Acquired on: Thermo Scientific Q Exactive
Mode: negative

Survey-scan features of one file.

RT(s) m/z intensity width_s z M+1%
567 86.000 7.5e5 2 - -
567 73.029 4.1e5 2 - -
567 125.900 3.9e5 15 - -
568 101.061 3.8e5 2 - -
568 179.038 7.3e5 2 - -
568 126.905 5.7e5 1 - -
568 115.076 5.3e5 2 - -
569 130.145 1.2e6 6 - -
569 86.000 7.5e5 2 - -
569 87.009 6.9e5 4 - -
569 119.017 9.2e5 9 1 7
569 115.076 4.9e5 1 - -
569 115.040 8.5e5 3 - -
569 124.984 2.4e5 93 - -
570 179.038 7.6e5 5 - -
570 73.029 4.0e5 4 - -
570 132.868 5.4e5 99 - -
570 115.077 5.4e5 3 - -
570 103.040 3.7e5 4 - -
571 141.070 3.8e5 7 - -
573 115.076 5.1e5 1 - -
573 92.035 3.5e5 43 - -
573 119.947 3.6e5 19 - -
573 130.144 8.1e5 2 - -
573 103.040 3.7e5 3 - -
574 283.078 3.1e5 23 - -
574 130.145 6.9e5 4 - -
574 130.031 7.2e5 2 - -
575 131.035 5.7e5 3 - -
575 141.071 3.7e5 3 - -
575 87.009 6.7e5 57 - -
576 179.038 6.4e5 1 - -
576 130.030 5.9e5 6 - -
576 92.975 2.4e5 58 - -
576 150.039 7.5e5 32 - -
576 146.046 2.7e5 13 - -
577 140.963 3.8e5 7 - -
577 133.050 2.2e5 28 - -
577 147.986 2.2e5 6 - -
577 148.100 2.1e5 5 - -
578 131.035 5.0e5 2 - -
580 230.047 6.9e5 27 - -
580 179.038 6.2e5 5 - -
580 141.069 3.6e5 5 - -
580 233.021 2.3e5 23 - -
580 131.035 4.5e5 2 - -
580 103.040 3.7e5 77 - -
581 130.041 1.1e6 2 1 7
581 130.144 4.3e5 4 - -
582 179.038 5.7e5 2 - -
583 130.136 9.5e5 4 - -
583 130.031 3.4e5 4 - -
583 141.071 4.1e5 3 - -
583 148.101 2.2e5 10 - -
584 142.020 1.3e6 118 - -
584 179.038 5.8e5 2 - -
585 140.964 4.0e5 1 - -
585 141.072 3.6e5 2 - -
586 140.963 3.6e5 5 - -
587 131.035 3.7e5 2 1 9
588 141.070 4.0e5 4 - -
589 223.020 4.4e5 45 - -
589 130.135 7.7e5 2 - -
589 141.071 3.6e5 2 - -
590 201.026 1.4e6 41 1 12
590 130.040 7.2e5 4 - -
590 125.900 4.6e5 37 - -
590 299.006 2.8e5 25 - -
591 234.976 4.7e5 41 - -
591 140.964 4.0e5 5 - -
591 115.004 2.6e5 6 - -
591 130.137 2.6e5 1 - -
592 156.991 9.6e5 169 - -
592 141.070 3.7e5 4 - -
593 130.134 6.1e5 2 - -
593 88.004 2.4e5 76 - -
594 130.136 5.8e5 3 - -
594 360.072 6.8e5 10 1 12
594 130.040 6.0e5 5 1 7
594 140.964 3.5e5 3 - -
595 130.134 5.5e5 2 - -
596 174.992 1.6e6 32 1 5
596 231.124 5.5e5 7 1 13
596 106.041 4.1e5 1 - -
597 322.069 7.3e5 5 1 9
597 298.161 2.6e5 7 - -
598 132.982 5.7e5 9 - -
598 90.971 3.6e5 7 - -
598 201.113 7.7e5 7 1 13
598 213.041 5.7e5 8 - -
598 259.074 4.5e5 7 - -
598 199.098 3.1e5 9 - -
598 319.095 2.2e5 9 - -
598 142.996 4.5e5 19 - -
598 221.046 3.7e5 5 - -
598 199.969 3.0e5 9 - -
598 299.092 2.2e5 6 - -
599 105.019 4.4e5 7 - -
599 207.030 2.6e5 6 - -
599 197.082 3.8e5 5 - -
